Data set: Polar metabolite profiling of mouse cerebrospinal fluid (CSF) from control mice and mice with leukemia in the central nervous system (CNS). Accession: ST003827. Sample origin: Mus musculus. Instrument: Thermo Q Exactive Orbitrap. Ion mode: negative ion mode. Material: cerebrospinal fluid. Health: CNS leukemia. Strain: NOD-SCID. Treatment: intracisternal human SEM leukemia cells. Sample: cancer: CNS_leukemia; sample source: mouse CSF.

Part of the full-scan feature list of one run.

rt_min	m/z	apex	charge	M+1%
11.26	423.053	3.6e6	-	-
11.26	363.069	2.3e6	-	-
11.26	422.985	1.2e6	-	-
11.26	239.004	6.6e5	-	-
11.26	357.970	5.6e5	-	-
11.26	266.052	4.8e5	-	-
11.29	135.072	1.9e6	-	-
11.29	255.015	1.6e6	-	-
11.29	392.028	7.2e5	-	-
11.29	332.063	7.1e5	-	-
11.29	265.057	6.7e5	-	-
11.29	422.793	6.3e5	-	-
11.29	253.036	6.1e5	-	-
11.32	291.084	8.9e5	-	-
11.32	543.096	6.5e5	1	48
11.32	423.260	5.6e5	-	-
11.32	321.083	5.3e5	-	-
11.32	186.077	5.2e5	-	-
11.34	335.073	4.9e6	1	14
11.34	309.047	4.6e6	1	16
11.34	267.036	2.2e6	1	13
11.34	317.015	2.1e6	1	12
11.34	465.034	1.6e6	1	22
11.34	161.026	8.8e5	-	-
11.34	278.051	7.7e5	-	-
11.34	333.019	6.0e5	-	-
11.34	377.073	5.9e5	-	-
11.34	453.033	5.3e5	-	-
11.34	329.052	4.9e5	-	-
11.37	249.025	4.6e6	1	7
11.37	135.036	4.3e6	-	-
11.37	305.052	2.0e6	-	-
11.37	245.030	1.2e6	-	-
11.37	483.044	7.7e5	-	-
11.37	338.966	7.2e5	-	-
11.37	405.068	5.8e5	-	-
11.37	257.030	5.5e5	-	-
11.37	251.041	5.1e5	-	-
11.37	237.125	4.8e5	-	-
11.39	276.988	3.5e6	-	-
